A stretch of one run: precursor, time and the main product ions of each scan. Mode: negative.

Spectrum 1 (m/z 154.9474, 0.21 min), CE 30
(59.0138, 100),
(60.0172, 3),
(96.9600, 7),
(154.9473, 68)

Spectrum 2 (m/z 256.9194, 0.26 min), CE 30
(80.9167, 5),
(82.9541, 100),
(84.9512, 13),
(154.9474, 9),
(172.9574, 5),
(196.9939, 3),
(255.1984, 5),
(255.2329, 97)

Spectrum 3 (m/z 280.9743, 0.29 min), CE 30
(59.0135, 24),
(61.9881, 16),
(91.9189, 11),
(108.9962, 13),
(146.9614, 10),
(154.9469, 27),
(180.7899, 9),
(200.9446, 21),
(232.9235, 9),
(244.9962, 16),
(279.2324, 100)

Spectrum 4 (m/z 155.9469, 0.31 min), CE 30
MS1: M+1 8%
(59.0138, 100),
(94.9803, 2),
(96.9600, 6),
(113.0606, 2),
(155.9470, 9)

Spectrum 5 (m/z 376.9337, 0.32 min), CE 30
(59.0137, 5),
(61.9884, 4),
(82.9542, 20),
(84.9510, 3),
(96.9601, 10),
(124.9914, 100),
(125.9945, 2),
(208.9764, 6),
(210.9560, 2),
(226.9868, 64),
(227.9868, 11),
(244.9972, 3),
(274.8807, 4),
(292.8923, 2),
(301.0062, 2),
(314.8730, 5),
(317.0373, 18),
(318.0372, 5)

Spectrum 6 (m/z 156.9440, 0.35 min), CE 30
(59.0138, 100),
(60.0171, 6),
(96.9596, 3),
(96.9762, 2),
(113.0608, 3),
(115.9212, 2),
(154.9473, 55),
(156.9433, 13)

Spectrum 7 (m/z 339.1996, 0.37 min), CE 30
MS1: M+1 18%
(59.0136, 4),
(61.9882, 3),
(82.9543, 16),
(84.9512, 62),
(86.9551, 3),
(88.9881, 2),
(96.9600, 3),
(122.8754, 1),
(124.9916, 3),
(183.0120, 6),
(297.0624, 2),
(339.1999, 100)

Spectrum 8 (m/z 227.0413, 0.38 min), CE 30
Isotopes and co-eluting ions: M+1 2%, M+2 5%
(59.0138, 100),
(60.0172, 3),
(167.0202, 4)

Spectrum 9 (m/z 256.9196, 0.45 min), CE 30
(80.9166, 2),
(82.9541, 57),
(84.9511, 8),
(154.9473, 14),
(155.9473, 3),
(156.9437, 3),
(172.9578, 11),
(173.9569, 3),
(174.9546, 2),
(196.9935, 3),
(255.1969, 4),
(255.2330, 100)

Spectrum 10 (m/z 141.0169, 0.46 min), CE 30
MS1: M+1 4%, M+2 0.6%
(59.0138, 100),
(60.0172, 2)

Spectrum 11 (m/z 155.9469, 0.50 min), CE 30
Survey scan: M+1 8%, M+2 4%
(59.0138, 100),
(94.9808, 3),
(96.9601, 2),
(113.0609, 2),
(155.9469, 9)

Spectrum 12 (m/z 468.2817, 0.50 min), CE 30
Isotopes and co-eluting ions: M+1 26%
(59.0138, 42),
(61.9883, 100),
(82.9539, 4),
(274.8812, 12),
(292.8914, 26),
(352.8593, 3),
(370.8688, 64),
(370.9168, 2),
(389.2539, 3),
(406.2893, 4),
(407.2709, 3)

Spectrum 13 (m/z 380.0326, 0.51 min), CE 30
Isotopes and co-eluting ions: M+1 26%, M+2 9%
(59.0137, 3),
(61.9883, 100),
(82.9540, 5),
(84.9510, 8),
(124.9912, 2),
(217.0031, 2),
(226.9880, 4),
(227.9855, 5),
(228.9840, 5),
(283.2650, 3)

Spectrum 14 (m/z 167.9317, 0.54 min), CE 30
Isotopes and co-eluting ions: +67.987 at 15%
(61.9883, 71),
(74.9906, 3),
(76.9700, 60),
(77.9694, 3),
(78.9668, 3),
(82.9541, 100),
(84.9512, 9),
(93.0012, 4),
(94.9806, 29),
(125.0971, 27),
(132.8677, 17),
(134.8652, 10),
(149.0094, 63),
(150.0092, 8),
(150.9886, 29),
(151.0059, 5),
(153.0063, 7),
(166.0505, 9)

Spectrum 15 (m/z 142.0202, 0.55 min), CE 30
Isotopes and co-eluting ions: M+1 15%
(59.0138, 100),
(60.0171, 3)

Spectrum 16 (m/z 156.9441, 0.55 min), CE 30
(59.0138, 100),
(60.0170, 5),
(100.9336, 3),
(113.0607, 3),
(113.0973, 3),
(115.9208, 2),
(154.9473, 38),
(156.9433, 9)

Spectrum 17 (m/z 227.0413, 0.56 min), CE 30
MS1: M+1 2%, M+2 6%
(59.0138, 100),
(60.0172, 2),
(167.0201, 4)

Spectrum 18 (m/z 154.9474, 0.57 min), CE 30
(59.0138, 100),
(60.0172, 2),
(94.9806, 3),
(154.9473, 66)

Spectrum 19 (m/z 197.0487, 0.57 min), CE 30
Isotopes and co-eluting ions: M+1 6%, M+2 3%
(59.0138, 100),
(60.0171, 2),
(94.9809, 2),
(154.9477, 3)

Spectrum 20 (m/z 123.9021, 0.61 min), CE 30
(59.0138, 7),
(61.9883, 10),
(79.9573, 3),
(96.9601, 100),
(123.9020, 33)

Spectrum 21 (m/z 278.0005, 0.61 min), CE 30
(59.0138, 4),
(61.9883, 100),
(176.9298, 5),
(194.9400, 5),
(216.9107, 3),
(232.9246, 6),
(233.9248, 3),
(234.9219, 8),
(275.9712, 3)

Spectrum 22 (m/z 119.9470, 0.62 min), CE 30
(59.0138, 28),
(61.9883, 100),
(93.0346, 7),
(118.0411, 2),
(119.9470, 2)

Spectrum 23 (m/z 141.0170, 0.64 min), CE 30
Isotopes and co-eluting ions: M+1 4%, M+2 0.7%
(59.0138, 100),
(60.0171, 3)

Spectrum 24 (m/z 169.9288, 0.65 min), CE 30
(61.9883, 100),
(76.9700, 3),
(82.9542, 77),
(84.9512, 75),
(89.0243, 3),
(111.0815, 3),
(125.0972, 16),
(127.0762, 3),
(127.1123, 3),
(134.8651, 3),
(150.0099, 2),
(150.9888, 6),
(153.0919, 4),
(168.0198, 3)

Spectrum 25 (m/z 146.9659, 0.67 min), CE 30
(61.9883, 100)

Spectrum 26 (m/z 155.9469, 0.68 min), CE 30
(59.0138, 100),
(60.0172, 2),
(94.9805, 2),
(113.0607, 3),
(155.9469, 8)

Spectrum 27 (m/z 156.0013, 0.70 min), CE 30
(59.0138, 100),
(60.0172, 3),
(94.9805, 2),
(113.0609, 3)

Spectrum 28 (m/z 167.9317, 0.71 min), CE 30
(61.9883, 80),
(76.9700, 16),
(82.9541, 100),
(84.9512, 12),
(94.9806, 7),
(96.9602, 2),
(125.0971, 7),
(149.0094, 14),
(150.0092, 3),
(150.9888, 8),
(153.0064, 2),
(166.0508, 2),
(167.9319, 4)

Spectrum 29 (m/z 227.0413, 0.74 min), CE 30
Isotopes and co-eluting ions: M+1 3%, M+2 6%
(59.0138, 100),
(60.0172, 3),
(167.0200, 4)

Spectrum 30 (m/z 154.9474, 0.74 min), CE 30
(59.0138, 100),
(60.0171, 2),
(94.9805, 3),
(96.9601, 83),
(109.0294, 2),
(153.0196, 3),
(154.9473, 49)

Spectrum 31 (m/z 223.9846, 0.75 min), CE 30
(59.0138, 100),
(60.0170, 3),
(61.9883, 9),
(80.9652, 2),
(87.0086, 3),
(96.9600, 20),
(125.9001, 2),
(126.9049, 3),
(137.0973, 2),
(139.0070, 81),
(140.0104, 4),
(141.0169, 65),
(142.0202, 5),
(167.0210, 4),
(178.9485, 3),
(181.1600, 2),
(223.9847, 2)

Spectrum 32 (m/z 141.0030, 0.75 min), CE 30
(59.0138, 100),
(60.0172, 3),
(96.9601, 64),
(98.9559, 8),
(139.0070, 30),
(141.0025, 4)

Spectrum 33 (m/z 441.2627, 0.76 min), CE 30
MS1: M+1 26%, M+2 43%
(59.0138, 26),
(61.9881, 5),
(71.9390, 4),
(82.9542, 5),
(92.9279, 21),
(94.9250, 8),
(96.9599, 9),
(113.0613, 5),
(124.9912, 10),
(139.0064, 21),
(266.8047, 5),
(274.8807, 25),
(279.9171, 5),
(292.8914, 51),
(370.8690, 100),
(380.8304, 5),
(402.2565, 4)

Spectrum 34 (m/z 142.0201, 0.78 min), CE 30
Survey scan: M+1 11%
(59.0138, 100),
(60.0171, 3),
(98.9561, 4)

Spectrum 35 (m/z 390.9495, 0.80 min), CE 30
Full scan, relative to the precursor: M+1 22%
(59.0138, 100),
(60.0171, 3),
(61.9883, 99),
(79.9574, 2),
(96.9601, 6),
(139.0070, 35),
(208.9757, 5),
(209.9754, 3),
(274.8807, 27),
(282.9963, 5),
(292.8917, 56),
(293.8917, 4),
(299.0258, 5),
(300.0272, 4),
(310.9026, 3),
(314.8733, 33),
(332.8839, 8),
(354.8223, 8)

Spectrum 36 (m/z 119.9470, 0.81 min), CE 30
(59.0138, 11),
(61.9883, 100),
(93.0346, 3),
(119.9470, 3)

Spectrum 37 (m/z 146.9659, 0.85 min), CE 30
(61.9883, 100)

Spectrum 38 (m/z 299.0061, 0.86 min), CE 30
(59.0138, 100),
(60.0172, 2),
(61.9884, 2),
(82.9544, 3),
(154.9482, 2),
(174.9923, 8),
(217.0029, 36),
(218.0073, 2),
(239.0594, 5),
(297.1536, 5),
(297.2452, 5)

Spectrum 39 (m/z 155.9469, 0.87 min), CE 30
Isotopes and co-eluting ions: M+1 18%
(59.0138, 100),
(60.0171, 2),
(155.9467, 5)

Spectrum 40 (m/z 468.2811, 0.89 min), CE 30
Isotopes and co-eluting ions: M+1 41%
(59.0138, 52),
(60.0171, 3),
(61.9883, 100),
(141.0170, 18),
(370.8676, 6),
(389.2548, 3),
(406.2872, 6),
(407.2841, 4)

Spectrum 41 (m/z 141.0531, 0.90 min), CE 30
(59.0138, 100),
(60.0171, 3)

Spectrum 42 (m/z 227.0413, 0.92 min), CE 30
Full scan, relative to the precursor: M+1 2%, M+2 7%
(59.0138, 100),
(60.0171, 3),
(167.0200, 4)

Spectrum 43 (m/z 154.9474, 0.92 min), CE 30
(59.0138, 100),
(60.0171, 3),
(73.0294, 2),
(94.9808, 2),
(154.9473, 61)

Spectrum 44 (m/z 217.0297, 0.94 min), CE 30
(59.0138, 100),
(60.0172, 2),
(71.0138, 4),
(89.0245, 4),
(132.9816, 2),
(154.9473, 30),
(155.9470, 7),
(156.9434, 6),
(172.9577, 6),
(174.9924, 51),
(175.9958, 2),
(196.9944, 3),
(215.0083, 4),
(215.0323, 3)

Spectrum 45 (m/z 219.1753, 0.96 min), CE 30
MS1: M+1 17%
(59.0138, 15),
(60.0170, 1),
(61.9882, 1),
(73.0294, 1),
(154.9475, 2),
(156.9439, 1),
(161.0452, 1),
(172.9580, 3),
(173.9573, 1),
(174.9924, 4),
(175.9962, 1),
(178.9854, 1),
(217.0034, 2),
(219.1752, 100)

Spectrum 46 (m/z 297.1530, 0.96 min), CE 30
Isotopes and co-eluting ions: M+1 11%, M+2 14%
(59.0138, 81),
(61.9883, 9),
(82.9542, 2),
(149.0088, 2),
(154.9472, 9),
(172.9583, 2),
(174.9921, 9),
(183.0126, 7),
(196.9940, 2),
(215.0040, 5),
(217.0029, 44),
(239.0597, 4),
(297.1529, 100)

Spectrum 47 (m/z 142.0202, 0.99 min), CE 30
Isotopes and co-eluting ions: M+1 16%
(59.0138, 100),
(60.0172, 3)

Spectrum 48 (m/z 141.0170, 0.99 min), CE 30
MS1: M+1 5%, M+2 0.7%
(59.0138, 100),
(60.0172, 2)

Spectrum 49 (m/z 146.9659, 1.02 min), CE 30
(61.9883, 100)

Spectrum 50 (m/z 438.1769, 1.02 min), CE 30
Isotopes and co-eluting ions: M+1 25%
(59.0138, 44),
(60.0172, 5),
(61.9883, 100)

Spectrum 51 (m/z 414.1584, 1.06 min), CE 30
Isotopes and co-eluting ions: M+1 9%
(59.0138, 25),
(61.9882, 11),
(65.8912, 2),
(82.9541, 15),
(84.9513, 6),
(177.8428, 3),
(232.9241, 6),
(254.9071, 9),
(270.9264, 4),
(314.8734, 100),
(315.8720, 19),
(332.8842, 25),
(333.8818, 4),
(354.8656, 9),
(378.8657, 34),
(379.8647, 6),
(396.8770, 4)

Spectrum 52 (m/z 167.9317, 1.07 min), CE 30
(61.9883, 79),
(76.9700, 12),
(82.9541, 100),
(84.9512, 13),
(94.9807, 5),
(125.0971, 8),
(149.0095, 12),
(150.9886, 5),
(153.0064, 2),
(166.0511, 2),
(167.9319, 3)

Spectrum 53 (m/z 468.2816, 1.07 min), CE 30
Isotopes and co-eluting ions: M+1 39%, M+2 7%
(59.0138, 38),
(60.0172, 3),
(61.9883, 100),
(141.0169, 7),
(406.2885, 4),
(407.2819, 3)

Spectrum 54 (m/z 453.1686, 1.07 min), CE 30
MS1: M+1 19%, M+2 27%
(59.0138, 11),
(61.9883, 100),
(78.9189, 9),
(82.9540, 5),
(130.9726, 3),
(274.8812, 9),
(281.1962, 4),
(314.8701, 4),
(334.8478, 6),
(346.9152, 4),
(357.0511, 5),
(370.8679, 22),
(371.8695, 4),
(392.8506, 24),
(393.8504, 12),
(394.8496, 4),
(414.7950, 4),
(414.9980, 3)

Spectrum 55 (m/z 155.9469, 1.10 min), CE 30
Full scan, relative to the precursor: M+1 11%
(59.0138, 100),
(155.9470, 5)

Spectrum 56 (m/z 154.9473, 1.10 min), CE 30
(59.0138, 100),
(60.0171, 3),
(94.9806, 3),
(154.9473, 51)

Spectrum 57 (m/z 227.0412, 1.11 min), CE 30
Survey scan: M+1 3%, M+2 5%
(59.0138, 100),
(60.0171, 3),
(167.0201, 3)

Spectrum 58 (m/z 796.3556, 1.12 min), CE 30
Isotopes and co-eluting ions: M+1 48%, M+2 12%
(59.0139, 8),
(61.9883, 100),
(227.1077, 14),
(228.1109, 10),
(301.1437, 3),
(302.1480, 3),
(660.3281, 3)

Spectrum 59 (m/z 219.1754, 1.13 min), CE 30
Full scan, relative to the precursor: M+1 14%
(59.0138, 11),
(60.0173, 1),
(61.9881, 1),
(112.9853, 1),
(124.9417, 1),
(135.0303, 1),
(154.9474, 2),
(156.9438, 1),
(172.9578, 2),
(174.9922, 4),
(175.9959, 1),
(178.9858, 1),
(217.0028, 2),
(219.1753, 100)

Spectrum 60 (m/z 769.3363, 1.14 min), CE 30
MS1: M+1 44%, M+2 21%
(61.9882, 100),
(98.9119, 40),
(139.0224, 43),
(242.1772, 44),
(256.3187, 50),
(453.7205, 46),
(505.3862, 47),
(513.6020, 45),
(685.3649, 58)

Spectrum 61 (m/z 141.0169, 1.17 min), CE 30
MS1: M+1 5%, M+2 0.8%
(59.0138, 100),
(60.0171, 2)

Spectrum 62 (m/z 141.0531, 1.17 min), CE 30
(59.0138, 100),
(60.0171, 3)

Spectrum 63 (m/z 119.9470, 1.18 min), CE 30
(59.0138, 20),
(61.9883, 100),
(93.0347, 4),
(119.9471, 2)

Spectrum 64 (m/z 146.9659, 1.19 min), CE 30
(61.9883, 100)

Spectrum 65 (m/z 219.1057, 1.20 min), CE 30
(59.0138, 100),
(60.0172, 6),
(61.9882, 3),
(124.9421, 3),
(154.9476, 8),
(156.9439, 4),
(172.9574, 11),
(174.9925, 24),
(175.9961, 6),
(217.0030, 17)

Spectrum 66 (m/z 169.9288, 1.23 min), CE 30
(61.9883, 100),
(82.9541, 73),
(84.9512, 72),
(88.0404, 4),
(89.0243, 5),
(111.0815, 2),
(125.0971, 11),
(127.1127, 3),
(150.9887, 3),
(153.0921, 3),
(167.9319, 2),
(169.9285, 3)

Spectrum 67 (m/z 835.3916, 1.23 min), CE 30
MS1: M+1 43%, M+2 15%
(59.0138, 100),
(61.9883, 3),
(227.1075, 38),
(228.1111, 6),
(283.1351, 20),
(284.1370, 3),
(301.1443, 9),
(793.8810, 4)

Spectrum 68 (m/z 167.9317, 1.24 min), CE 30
(61.9883, 77),
(76.9700, 10),
(82.9541, 100),
(84.9512, 12),
(94.9806, 4),
(125.0971, 7),
(149.0094, 9),
(150.9888, 5),
(167.9317, 4)

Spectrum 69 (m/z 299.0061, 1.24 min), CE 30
(59.0138, 100),
(60.0172, 3),
(61.9882, 3),
(82.9542, 3),
(149.0100, 2),
(174.9923, 9),
(217.0029, 38),
(232.9243, 3),
(239.0596, 6),
(297.1536, 7),
(297.2452, 7)

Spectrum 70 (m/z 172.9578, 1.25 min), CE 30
(76.9700, 2),
(154.9473, 100),
(155.9468, 11),
(172.9577, 13)

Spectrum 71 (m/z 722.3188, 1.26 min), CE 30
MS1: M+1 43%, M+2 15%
(59.0138, 5),
(61.9883, 100),
(227.1077, 5),
(228.1110, 4),
(512.2506, 2),
(586.2901, 3)

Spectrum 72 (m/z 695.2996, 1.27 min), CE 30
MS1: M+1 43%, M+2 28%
(58.9870, 19),
(59.0137, 69),
(61.9590, 19),
(61.9882, 100),
(91.9194, 23),
(141.0167, 21),
(255.0872, 22),
(384.4032, 24),
(502.4796, 32),
(625.3594, 23)

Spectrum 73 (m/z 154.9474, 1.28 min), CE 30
(59.0138, 100),
(60.0171, 3),
(94.9808, 3),
(154.9473, 54)

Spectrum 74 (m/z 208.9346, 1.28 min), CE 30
(59.0138, 8),
(61.9883, 10),
(76.9699, 2),
(96.9601, 9),
(124.9914, 100),
(127.0012, 10),
(154.9474, 5),
(167.0202, 10),
(172.9576, 6),
(207.0117, 6),
(207.1394, 4)

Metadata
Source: Homo sapiens
MS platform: Thermo Q Exactive Orbitrap
Sample: treatment: placebo; material: blood serum; clinical group: healthy control; chromatography: Reversed phase; ACQUITY UPLC BEH C18 (50 x 2.1 mm, 1.7 µm); sample source: Blood serum
Dataset: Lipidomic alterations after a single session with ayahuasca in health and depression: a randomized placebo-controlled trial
